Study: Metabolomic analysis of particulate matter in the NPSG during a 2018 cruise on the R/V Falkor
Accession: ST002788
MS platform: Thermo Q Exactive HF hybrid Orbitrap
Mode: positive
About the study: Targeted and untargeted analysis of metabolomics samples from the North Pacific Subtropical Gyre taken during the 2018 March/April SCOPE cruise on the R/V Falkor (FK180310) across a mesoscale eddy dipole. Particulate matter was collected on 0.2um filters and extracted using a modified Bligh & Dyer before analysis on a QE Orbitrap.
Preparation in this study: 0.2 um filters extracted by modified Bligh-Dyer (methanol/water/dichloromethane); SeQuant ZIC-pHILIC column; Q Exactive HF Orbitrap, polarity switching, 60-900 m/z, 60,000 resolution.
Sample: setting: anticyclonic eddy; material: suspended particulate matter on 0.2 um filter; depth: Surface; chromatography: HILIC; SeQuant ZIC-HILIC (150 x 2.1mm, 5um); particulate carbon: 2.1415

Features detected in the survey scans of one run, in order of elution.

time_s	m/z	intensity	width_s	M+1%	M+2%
881	149.133	4.3e4	30	-	-
881	127.112	4.3e4	38	-	-
881	337.205	4.3e4	17	-	-
882	325.201	4.6e4	12	-	-
882	366.212	4.5e4	31	-	-
883	360.202	4.3e4	7	-	-
884	192.102	4.9e4	86	-	-
886	287.149	4.8e4	11	-	-
887	251.128	5.6e4	64	-	-
887	251.164	4.3e4	9	-	-
889	262.034	4.4e4	23	-	-
890	272.970	3.1e5	4	-	-
890	223.945	2.2e5	4	-	-
890	219.989	2.0e5	4	-	-
890	126.103	1.6e5	4	-	-
890	109.076	1.4e5	5	-	-
890	102.067	1.1e5	3	-	-
890	117.103	7.1e4	27	-	-
890	84.056	6.7e4	37	-	-
890	139.087	5.6e4	21	-	-
890	179.997	5.5e4	28	-	-
890	153.102	5.1e4	45	-	-
891	141.014	4.5e4	7	-	-
892	272.149	5.1e4	26	-	-
892	229.107	4.4e4	6	-	-
894	95.050	8.2e4	17	-	-
894	297.170	5.0e4	44	-	-
894	140.107	4.2e4	9	-	-
895	473.964	4.3e4	8	-	-
897	350.217	9.7e4	222	-	-
897	174.113	7.2e4	91	-	-
897	128.071	5.2e4	76	-	-
897	179.143	5.0e4	38	-	-
897	360.238	4.5e4	27	-	-
898	350.181	5.6e4	77	-	-
898	184.105	4.2e4	5	-	-
898	144.052	4.2e4	13	-	-
899	294.191	4.8e4	56	-	-
899	153.127	4.4e4	50	-	-
900	394.244	4.7e4	56	-	-
900	306.155	4.5e4	29	-	-
900	230.175	4.3e4	9	-	-
901	183.078	4.7e4	32	-	-
902	196.097	4.8e4	25	-	-
902	308.170	9.5e4	306	-	-
902	352.233	5.3e4	65	-	-
902	231.116	4.5e4	24	-	-
903	124.004	3.0e5	4	-	-
903	123.007	2.6e5	4	-	-
903	96.958	1.9e5	4	-	-
903	219.989	9.8e4	5	-	-
903	267.977	8.3e4	15	-	-
903	130.098	4.8e4	7	-	-
903	297.049	4.6e4	33	-	-
903	231.123	4.3e4	19	-	-
905	115.557	5.3e4	5	-	-
905	91.030	5.0e4	30	-	-
905	290.269	4.7e4	29	-	-
905	141.014	4.2e4	25	-	-
906	173.081	5.0e4	25	-	-
906	352.980	4.8e4	21	-	-
906	273.133	4.2e4	15	-	-
907	95.049	6.0e4	7	-	-
908	63.064	1.2e5	395	-	-
909	207.102	4.3e4	9	-	-
912	190.957	5.0e4	30	-	-
912	104.071	3.1e5	393	-	-
912	183.036	4.2e4	7	-	-
912	286.165	4.2e4	15	-	-
914	154.005	5.1e4	17	-	-
914	138.055	4.3e4	5	-	-
915	142.123	4.2e4	31	-	-
917	183.078	5.2e4	8	-	-
918	95.049	6.2e4	11	-	-
919	165.128	4.3e4	20	-	-
921	115.557	4.6e4	8	-	-
921	418.243	4.3e4	27	-	-
922	95.546	4.6e4	39	-	-
922	179.997	9.0e4	5	-	-
922	267.977	7.3e4	25	-	-
922	223.021	4.9e4	11	-	-
923	96.958	3.6e5	4	-	-
923	102.067	3.2e5	4	-	-
923	94.546	3.1e5	79	-	-
923	103.087	2.8e5	4	-	-
923	89.071	2.7e5	4	-	-
923	272.970	2.2e5	4	-	-
923	130.098	2.1e5	5	-	-
923	115.087	2.0e5	5	-	-
923	126.103	1.8e5	4	-	-
923	113.071	1.5e5	4	-	-
923	140.082	1.4e5	5	-	-
923	85.077	1.2e5	5	-	-
923	117.103	1.2e5	5	-	-
923	87.056	1.0e5	6	-	-
923	99.092	8.5e4	12	-	-
923	152.082	6.6e4	13	-	-
923	139.087	4.5e4	36	-	-
923	158.165	4.2e4	35	-	-
924	266.160	4.4e4	33	-	-
924	332.170	4.4e4	57	-	-
925	154.123	4.8e4	245	-	-
925	191.107	4.2e4	38	-	-
926	223.097	5.1e4	46	-	-
927	140.067	6.5e4	358	-	-
927	183.138	5.7e4	260	-	-
927	115.557	5.1e4	6	-	-
928	246.134	4.8e4	55	-	-
930	231.123	4.5e4	5	-	-
932	183.035	5.6e4	15	-	-
932	473.964	4.7e4	11	-	-
932	272.149	4.6e4	44	-	-
932	143.070	5.1e4	32	-	-
932	214.144	4.5e4	11	-	-
932	196.097	4.2e4	32	-	-
933	165.064	1.5e5	9	-	-
934	374.217	5.4e4	15	-	-
935	130.933	5.3e4	56	-	-
936	280.176	4.2e4	42	-	-
937	96.958	3.2e5	4	-	-
937	102.067	2.3e5	5	-	-
937	272.970	2.2e5	4	-	-
937	103.087	2.1e5	4	-	-
937	89.071	1.9e5	4	-	-
937	126.103	1.4e5	6	-	-
937	99.092	9.2e4	4	-	-
937	239.964	5.1e4	6	-	-
938	126.035	4.6e4	32	-	-
938	228.160	4.6e4	56	-	-
938	338.217	4.3e4	70	-	-
940	153.127	4.2e4	7	-	-
941	143.011	1.4e5	363	-	-
941	366.212	5.0e4	24	-	-
941	238.035	4.2e4	7	-	-
941	140.997	5.2e4	65	-	-
941	125.020	4.8e4	94	-	-
941	231.123	4.5e4	14	-	-
941	222.149	4.4e4	23	-	-
942	142.048	4.2e4	15	-	-
944	436.254	4.4e4	25	-	-
945	167.047	1.5e5	365	-	-
945	316.176	4.7e4	79	-	-
945	325.202	4.5e4	8	-	-
946	266.160	4.2e4	32	-	-
947	179.074	7.4e4	25	-	-
947	173.081	4.9e4	45	-	-
948	183.035	4.4e4	12	-	-
949	277.110	5.7e4	26	-	-
950	170.570	9.2e4	25	-	-
950	297.049	4.6e4	13	-	-
953	143.030	5.2e4	101	-	-
953	352.980	4.9e4	254	-	-
953	229.107	4.3e4	112	-	-
954	125.045	2.4e5	368	-	-
954	171.065	1.1e5	187	-	-
954	294.191	5.2e4	171	-	-
954	224.037	5.0e4	56	-	-
954	142.048	4.3e4	6	-	-
956	414.981	5.5e4	59	-	-
956	306.155	4.9e4	104	-	-
956	113.096	4.3e4	28	-	-
957	165.051	2.6e5	367	-	-
957	178.123	5.1e4	256	-	-
957	114.956	4.5e4	12	-	-
958	70.066	1.0e5	277	-	-
958	247.961	4.2e4	6	-	-
959	231.116	5.0e4	44	-	-
959	290.269	4.9e4	33	-	-
959	138.066	4.4e4	7	-	-
959	350.181	4.2e4	11	-	-
960	120.973	3.4e5	4	-	-
960	62.982	3.1e5	5	-	-
960	297.170	4.2e4	15	-	-
961	152.082	4.3e4	21	-	-
961	95.050	7.9e4	27	-	-
961	98.069	5.5e4	88	-	-
961	153.102	4.3e4	33	-	-
962	84.081	4.6e4	48	-	-
963	352.197	5.1e4	111	-	-
963	436.254	4.5e4	19	-	-
964	94.546	3.2e5	55	-	-
964	269.011	3.1e5	350	-	-
964	143.154	8.0e4	418	-	-
964	95.049	7.0e4	5	-	-
964	187.144	5.4e4	124	-	-
965	97.040	6.0e4	369	-	-
965	165.114	4.6e4	78	-	-
965	231.123	4.3e4	14	-	-
966	130.933	4.7e4	35	-	-
967	166.071	2.4e5	367	-	-
968	172.116	4.2e4	10	-	-
969	140.107	4.6e4	104	-	-
970	95.546	4.6e4	8	-	-
970	327.180	4.2e4	14	-	-
971	198.009	1.7e5	256	-	-
971	147.113	6.1e4	30	-	-
971	154.005	6.5e4	61	-	-
971	140.082	6.1e4	119	-	-
971	143.070	4.6e4	103	-	-
972	214.144	4.9e4	53	-	-
